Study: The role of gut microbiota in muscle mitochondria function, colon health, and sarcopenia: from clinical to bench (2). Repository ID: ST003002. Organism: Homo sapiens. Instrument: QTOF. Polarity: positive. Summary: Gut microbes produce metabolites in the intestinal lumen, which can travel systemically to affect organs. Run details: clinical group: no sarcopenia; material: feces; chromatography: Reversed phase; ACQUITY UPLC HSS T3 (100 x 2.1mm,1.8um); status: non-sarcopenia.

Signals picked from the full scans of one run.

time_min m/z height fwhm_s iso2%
3.45 269.137 5.3e2 29 -
3.46 291.084 9.6e2 2 -
3.46 560.325 4.6e2 2 -
3.46 195.065 4.3e2 2 -
3.46 578.278 3.6e2 2 -
3.46 253.144 3.3e2 5 -
3.46 309.130 3.3e2 8 -
3.47 109.065 7.4e2 9 -
3.47 464.336 5.0e2 6 -
3.48 169.122 6.5e2 10 -
3.48 249.074 6.2e2 2 -
3.49 283.115 5.1e2 16 -
3.50 265.105 7.5e2 24 -
3.50 502.290 1.1e3 6 -
3.50 323.147 3.6e2 8 -
3.50 205.122 2.7e2 3 -
3.51 472.280 9.2e2 3 -
3.53 121.101 6.9e2 5 -
3.53 170.117 5.8e2 3 -
3.53 191.107 4.7e2 6 -
3.54 227.128 9.8e2 27 -
3.54 214.047 3.6e2 2 -
3.56 323.157 7.2e2 3 -
3.56 107.049 5.6e2 6 -
3.56 79.055 4.6e2 40 -
3.57 165.091 7.7e2 26 -
3.57 253.145 6.7e2 4 -
3.57 94.041 4.1e2 30 -
3.57 313.198 3.9e2 4 -
3.57 230.078 3.6e2 2 -
3.57 105.069 3.5e2 8 -
3.57 77.039 3.2e2 7 -
3.58 267.159 8.1e2 3 -
3.59 604.352 6.3e2 2 -
3.59 271.153 5.2e2 4 -
3.59 169.085 3.4e2 5 -
3.60 315.107 7.7e2 2 -
3.60 202.043 4.5e2 3 -
3.60 282.169 4.2e2 3 -
3.60 383.205 3.4e2 2 -
3.60 282.144 3.1e2 3 -
3.60 159.991 2.9e2 8 -
3.60 289.176 5.9e2 2 -
3.60 81.034 4.6e2 6 -
3.60 153.091 4.3e2 41 -
3.60 125.025 4.0e2 9 -
3.61 241.104 5.8e2 15 -
3.61 111.044 5.4e2 17 -
3.62 139.075 2.6e2 8 -
3.64 149.096 3.2e2 12 -
3.65 301.128 7.9e2 3 -
3.65 227.091 5.8e2 3 -
3.65 167.070 5.1e2 3 -
3.65 107.086 5.0e2 34 -
3.65 464.336 7.6e2 4 -
3.65 325.173 5.8e2 5 -
3.65 285.130 3.4e2 13 -
3.66 125.096 7.9e2 5 -
3.66 121.101 6.0e2 4 -
3.66 353.099 5.7e2 4 -
3.66 348.144 5.1e2 5 -
3.66 151.075 4.6e2 28 -
3.66 347.158 3.9e2 5 -
3.67 95.086 6.6e2 10 -
3.67 182.081 5.6e2 4 -
3.67 255.122 3.7e2 9 -
3.68 138.092 9.0e2 5 -
3.68 323.158 9.0e2 2 -
3.68 345.141 6.5e2 2 -
3.68 110.097 3.9e2 4 -
3.69 648.378 6.6e2 2 -
3.69 195.102 3.3e2 11 -
3.69 211.095 3.2e2 10 -
3.70 87.044 7.2e2 37 -
3.70 240.160 4.0e2 12 -
3.70 125.060 3.3e2 7 -
3.70 500.275 3.3e2 2 -
3.70 141.091 3.1e2 7 -
3.70 141.040 2.9e2 5 -
3.70 225.111 9.1e2 31 -
3.70 133.102 2.8e2 5 -
3.71 186.112 1.1e3 2 -
3.71 193.122 4.9e2 19 -
3.71 253.106 4.8e2 21 -
3.71 127.075 4.6e2 57 -
3.71 151.112 4.0e2 33 -
3.71 70.981 2.4e2 4 -
3.72 251.126 6.0e2 39 -
3.72 425.213 2.9e2 14 -
3.73 97.065 4.9e2 31 -
3.73 293.100 4.3e2 8 -
3.74 613.339 1.1e3 3 -
3.74 174.112 9.2e2 3 -
3.74 81.033 4.0e2 28 -
3.75 205.123 4.3e2 32 -
3.75 100.077 3.3e2 15 -
3.75 139.075 2.4e2 5 -
3.76 95.049 6.7e2 46 -
3.76 93.070 5.9e2 49 -
3.76 105.070 4.5e2 5 -
